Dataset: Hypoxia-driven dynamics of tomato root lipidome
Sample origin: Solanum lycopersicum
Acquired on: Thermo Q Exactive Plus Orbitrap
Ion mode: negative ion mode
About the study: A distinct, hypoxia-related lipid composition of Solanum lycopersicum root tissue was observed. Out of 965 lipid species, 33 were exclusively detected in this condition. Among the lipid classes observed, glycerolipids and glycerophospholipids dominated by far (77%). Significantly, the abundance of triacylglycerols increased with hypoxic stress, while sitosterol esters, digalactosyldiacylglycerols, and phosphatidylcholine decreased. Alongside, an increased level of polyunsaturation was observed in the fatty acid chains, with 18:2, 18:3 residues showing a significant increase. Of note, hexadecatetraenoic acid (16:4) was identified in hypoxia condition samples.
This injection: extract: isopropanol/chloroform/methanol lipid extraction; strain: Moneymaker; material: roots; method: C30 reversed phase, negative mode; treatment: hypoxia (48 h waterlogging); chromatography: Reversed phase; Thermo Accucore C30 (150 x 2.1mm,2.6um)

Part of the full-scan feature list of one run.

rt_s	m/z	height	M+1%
8	417.8758	5.5e5	36
8	117.9350	4.7e5	-
8	380.9098	1.1e5	-
9	371.8859	4.3e5	27
9	115.9154	8.8e4	-
11	128.9273	1.2e5	-
11	279.0721	4.8e5	12
11	173.0810	4.3e5	9
11	199.8043	4.1e5	-
11	131.0337	2.9e5	-
11	159.0652	2.4e5	-
11	219.0141	1.7e5	-
11	293.1759	1.7e5	24
11	205.8391	1.7e5	-
11	128.0340	1.7e5	-
11	186.1128	1.3e5	-
11	113.0232	1.3e5	-
11	273.8274	1.1e5	-
11	275.8242	1.0e5	-
11	249.8767	9.6e4	-
11	325.8959	9.6e4	-
11	201.8014	9.4e4	-
11	112.9883	9.0e4	-
11	279.8176	8.3e4	-
11	112.9802	8.0e4	-
11	171.8595	8.0e4	-
11	130.0497	7.7e4	-
11	116.0340	7.7e4	-
11	221.0815	7.0e4	-
11	201.1126	6.9e4	-
13	131.9144	4.3e5	-
13	319.8171	1.9e5	20
13	295.8667	1.6e5	-
13	207.8362	1.4e5	-
13	169.8625	7.3e4	-
14	294.8695	1.0e5	-
22	115.9152	1.1e5	-
22	144.9161	9.9e4	-
23	144.9172	9.4e4	-
25	100.9245	3.8e5	-
26	115.8794	9.6e4	-
26	144.8664	9.2e4	-
29	115.8797	6.7e4	-
31	144.8666	8.0e4	-
32	113.9250	4.8e5	-
32	144.9163	9.1e4	-
32	144.9174	8.7e4	-
37	115.9589	6.6e4	-
38	131.9144	3.3e5	-
38	144.9792	7.9e4	-
38	115.9602	7.8e4	-
40	144.8652	8.2e4	-
40	115.8795	7.8e4	-
41	101.9400	2.7e5	-
41	146.9223	1.6e5	-
42	100.9245	3.5e5	-
46	193.9306	6.7e4	-
48	144.9782	8.2e4	-
49	100.9245	4.7e5	-
49	131.9144	4.1e5	-
50	135.8936	5.5e5	-
50	163.8964	5.0e5	-
50	181.8885	2.7e5	-
50	132.8989	2.3e5	-
50	137.8907	1.9e5	-
50	144.8652	1.0e5	-
50	115.8784	9.5e4	-
50	146.9375	7.5e4	-
51	113.0227	3.4e5	-
51	112.9798	2.5e5	-
51	112.9445	1.9e5	-
51	261.9143	1.8e5	-
51	150.8862	1.7e5	-
51	183.8970	1.2e5	-
51	260.9163	1.1e5	-
51	159.0393	1.1e5	-
51	112.9786	9.0e4	-
51	127.0387	7.1e4	-
53	282.1135	5.8e5	-
53	316.9478	4.6e5	-
53	358.0829	4.3e5	-
53	365.0183	3.9e5	-
53	449.1455	3.8e5	-
53	321.1458	3.5e5	-
53	145.0131	3.4e5	-
53	248.0928	3.3e5	-
53	394.1872	3.2e5	-
53	357.1219	3.1e5	-
53	240.0279	3.1e5	-
53	226.9961	3.1e5	-
53	228.9026	3.1e5	-
53	439.1167	2.8e5	-
53	385.1142	2.8e5	-
53	332.9222	2.6e5	-
53	364.0961	2.6e5	-
53	157.0496	2.4e5	-
53	322.8935	2.4e5	-
53	374.1245	2.4e5	-
53	265.0569	2.4e5	-
53	261.1345	2.4e5	-
53	623.2401	2.3e5	44
53	211.0177	2.2e5	-
53	367.1514	2.2e5	-
53	270.0563	2.0e5	-
53	669.2461	2.0e5	-
53	152.8827	2.0e5	-
53	250.0568	2.0e5	-
53	186.9175	1.9e5	-
53	259.0979	1.9e5	-
53	127.0364	1.8e5	-
53	325.0930	1.8e5	-
53	218.0302	1.7e5	-
53	469.1929	1.7e5	-
53	403.1399	1.6e5	-
53	299.0903	1.6e5	-
53	318.0904	1.5e5	-
53	423.0906	1.5e5	-
53	474.1769	1.5e5	-
53	280.9081	1.5e5	-
53	319.0590	1.4e5	-
53	365.1380	1.4e5	-
53	461.1668	1.4e5	-
53	298.0700	1.4e5	-
53	510.1534	1.3e5	-
53	333.1934	1.1e5	-
53	347.0258	1.1e5	-
53	242.0251	1.1e5	-
53	314.8614	1.0e5	-
53	212.9204	1.0e5	-
53	348.8958	9.9e4	-
53	247.0456	9.5e4	-
53	431.1925	9.2e4	-
53	639.2345	7.8e4	-
53	134.8639	7.6e4	-
53	189.0762	7.2e4	-
53	101.0229	7.2e4	-
53	152.9950	6.8e4	-
54	112.9459	2.7e5	-
54	120.9264	2.7e5	-
54	113.0233	2.6e5	-
54	256.9027	2.3e5	-
54	329.0878	2.0e5	-
54	255.0909	1.9e5	-
54	185.0447	1.7e5	-
54	228.9933	1.4e5	-
54	327.1218	1.4e5	-
54	312.1094	1.3e5	-
54	212.0197	9.8e4	-
54	371.1371	9.1e4	-
54	195.0291	8.6e4	-
54	132.8666	6.8e4	-
56	186.1128	1.5e5	-
57	134.0460	5.0e5	-
57	265.1195	3.5e5	-
57	309.1193	2.9e5	-
57	163.0238	2.4e5	-
57	112.0026	1.1e5	-
57	193.0346	9.4e4	-
57	172.0606	8.8e4	-
57	305.1035	7.4e4	-
59	181.0497	5.9e5	-
59	130.9430	4.0e5	-
59	447.0948	3.7e5	-
59	521.1243	3.6e5	31
59	172.0242	3.5e5	-
59	407.1562	3.5e5	-
59	475.1261	3.2e5	-
59	203.0556	3.2e5	-
59	301.0713	3.0e5	-
59	147.0652	2.9e5	-
59	318.0622	2.9e5	-
59	313.1280	2.9e5	-
59	167.0341	2.8e5	-
59	232.0824	2.7e5	-
59	177.0185	2.7e5	-
59	337.1508	2.4e5	-
59	117.0179	2.3e5	-
59	215.0921	2.3e5	-
59	161.0445	2.2e5	-
59	243.1236	2.2e5	-
59	214.1444	2.1e5	-
59	323.0986	2.1e5	-
59	235.0610	2.0e5	-
59	115.0022	2.0e5	-
59	285.1344	2.0e5	-
59	229.1078	1.8e5	-
59	262.0932	1.8e5	-
59	136.0392	1.7e5	-
59	203.0919	1.7e5	-
59	283.1178	1.5e5	-
59	395.1197	1.5e5	-
59	193.0498	1.5e5	-
59	164.0343	1.2e5	-
59	192.9958	1.2e5	-
59	222.0768	1.1e5	-
59	225.0612	1.1e5	-
59	371.0986	1.0e5	-
59	231.0871	1.0e5	-
59	241.1079	1.0e5	-
59	239.0327	9.7e4	-
59	201.0762	9.5e4	-
59	143.0338	9.5e4	-
59	233.1027	8.7e4	-
59	271.0604	8.3e4	-
59	215.0558	7.2e4	-
61	549.2008	6.0e5	-
61	255.1238	5.1e5	-
61	228.1602	5.1e5	-
61	341.1971	4.6e5	-
61	379.1613	4.6e5	-
61	227.0921	4.2e5	-
61	175.0967	4.2e5	-
61	493.2293	4.1e5	-
61	199.0970	3.8e5	-
61	269.1396	3.7e5	-
61	159.0652	3.7e5	-
61	331.1222	3.6e5	-
61	171.0654	3.6e5	-
61	479.2137	3.6e5	-
61	213.1127	3.4e5	-
61	225.1129	3.4e5	-
61	159.0288	3.3e5	-
61	297.1707	3.3e5	-
61	149.0233	3.2e5	-
61	177.0549	3.2e5	-
61	257.1032	3.1e5	-
61	283.1552	3.1e5	-
61	179.0341	3.1e5	-
61	203.1283	3.1e5	-
61	229.0868	3.0e5	-
61	157.0860	2.8e5	-
61	118.0285	2.8e5	-
61	168.0293	2.8e5	-
61	154.0135	2.8e5	-
61	189.1125	2.7e5	-
61	551.2346	2.6e5	-
61	217.1077	2.6e5	-
61	257.0820	2.5e5	-
61	163.0391	2.5e5	-
61	419.1561	2.5e5	-
61	117.0544	2.5e5	-
61	237.0765	2.4e5	-
61	165.0547	2.3e5	-
61	497.2243	2.1e5	-
61	321.1711	2.0e5	-
61	231.1599	2.0e5	-
61	569.2453	2.0e5	-
61	213.0764	2.0e5	-
61	239.0922	1.9e5	-
61	285.1707	1.9e5	-
61	257.1395	1.8e5	-
61	393.1776	1.8e5	-
61	179.0278	1.8e5	-
61	236.0925	1.8e5	-
61	183.1019	1.7e5	-
61	271.1553	1.7e5	-
61	521.1698	1.7e5	-
61	583.2604	1.6e5	-
61	238.0719	1.6e5	-
61	135.0439	1.6e5	-
61	611.2558	1.6e5	-
61	445.1716	1.6e5	-
61	357.1921	1.6e5	-
61	147.0440	1.5e5	-
61	122.0234	1.5e5	-
61	303.1814	1.5e5	-
61	143.0702	1.5e5	-
61	178.0437	1.5e5	-
61	261.0980	1.4e5	-
61	487.2183	1.4e5	-
61	273.1343	1.4e5	-
61	161.0809	1.3e5	-
61	391.1613	1.3e5	-
61	327.1814	1.3e5	-
61	431.2284	1.3e5	-
61	223.0973	1.2e5	-
61	289.1449	1.2e5	-
61	259.1187	1.2e5	-
61	355.1763	1.2e5	-
61	519.1086	1.2e5	-
61	255.0663	1.2e5	-
61	353.1608	1.1e5	-
61	220.0612	1.1e5	-
61	335.1614	1.1e5	-
61	195.0656	1.1e5	-
61	417.2134	1.1e5	-
61	337.1661	1.1e5	-
61	271.1190	1.1e5	-
61	231.1237	1.0e5	-
61	125.0959	1.0e5	-
61	155.0703	1.0e5	-
61	281.1397	1.0e5	-
61	250.1447	9.4e4	-
61	305.1183	9.3e4	-
61	371.2078	9.3e4	-
61	259.1551	9.1e4	-
61	155.1067	9.1e4	-
61	115.0387	7.9e4	-
61	625.2716	7.8e4	-
61	347.1713	7.8e4	-
62	455.1561	4.7e5	-
62	227.1286	4.6e5	-
62	287.0022	4.4e5	-
62	287.1502	4.2e5	-
62	219.1750	4.2e5	-
62	105.0179	4.1e5	-
62	181.0862	3.1e5	-
62	229.1442	2.9e5	-
62	207.0657	2.6e5	-
62	307.1553	2.6e5	-
62	315.1816	2.6e5	-
62	489.1439	2.5e5	-
62	197.0813	1.8e5	-
62	311.1866	1.4e5	-
62	244.0613	1.4e5	-
62	267.0876	1.3e5	-
62	311.1504	1.3e5	-
64	152.0342	2.2e5	-
64	217.1441	1.7e5	-
64	135.0286	1.3e5	-
64	225.0554	1.3e5	-
64	285.0768	7.4e4	-
66	199.0758	5.6e5	-
66	241.1444	3.9e5	-
66	295.1550	2.2e5	-
66	243.0872	1.9e5	-
66	185.1175	1.7e5	-
66	289.0467	1.2e5	-
66	213.0552	8.5e4	-
67	117.9350	4.8e5	-
67	421.2082	4.3e5	-
67	299.1500	3.0e5	-
67	243.1600	2.9e5	-
67	345.1555	1.7e5	-
67	381.1533	1.3e5	-
67	166.0500	1.3e5	-
67	298.1661	1.0e5	-
67	273.1709	9.0e4	-
67	152.0706	7.4e4	-
69	438.0988	5.2e5	-
69	681.2980	5.0e5	-
69	387.2866	4.5e5	-
69	257.1758	4.2e5	-
69	393.1014	4.1e5	-
69	256.1919	3.9e5	-
69	435.2237	3.6e5	-
69	901.4485	2.7e5	-
69	343.2127	2.7e5	-
69	307.1916	2.6e5	-
69	329.1523	2.6e5	-
69	325.1660	2.0e5	-
69	207.1385	2.0e5	-
69	283.2027	2.0e5	-
69	399.2023	1.8e5	-
69	361.1330	1.8e5	-
69	313.2385	1.6e5	-
69	146.9223	1.5e5	-
69	211.1333	1.5e5	-
69	341.1608	1.4e5	-
69	296.1503	1.4e5	-
69	329.1972	1.3e5	-
69	213.1491	1.3e5	-
69	209.1540	1.3e5	-
69	281.1758	1.2e5	-
69	225.1493	1.1e5	-
69	269.1759	1.0e5	-
69	283.1917	9.4e4	-
69	428.0697	7.9e4	-
69	356.2161	7.5e4	-
69	323.2232	7.1e4	-
70	313.1658	6.0e5	18
70	577.3789	5.9e5	-
70	357.2284	5.9e5	24
70	575.3625	5.2e5	38
70	414.0760	4.7e5	-
70	333.1358	3.3e5	-
70	201.1490	2.9e5	-
70	413.0785	2.9e5	-
70	349.1093	2.4e5	-
70	194.0815	2.2e5	-
70	242.0821	2.0e5	-
70	271.1915	1.6e5	-
70	195.1383	1.6e5	-
70	234.8195	1.5e5	-
70	429.9832	1.5e5	-
70	285.2072	1.4e5	-
70	215.1647	1.3e5	-
70	402.0386	1.2e5	-
70	245.1759	9.1e4	-
70	341.2334	7.6e4	-
70	295.1914	7.5e4	-
72	193.8148	4.4e5	-
72	265.2879	3.9e5	-
72	257.8191	3.2e5	-
72	122.8969	3.0e5	-
72	155.8645	2.6e5	-
72	265.0114	2.6e5	-
72	364.1766	2.4e5	-
72	169.8625	2.3e5	-
72	454.0177	2.3e5	-
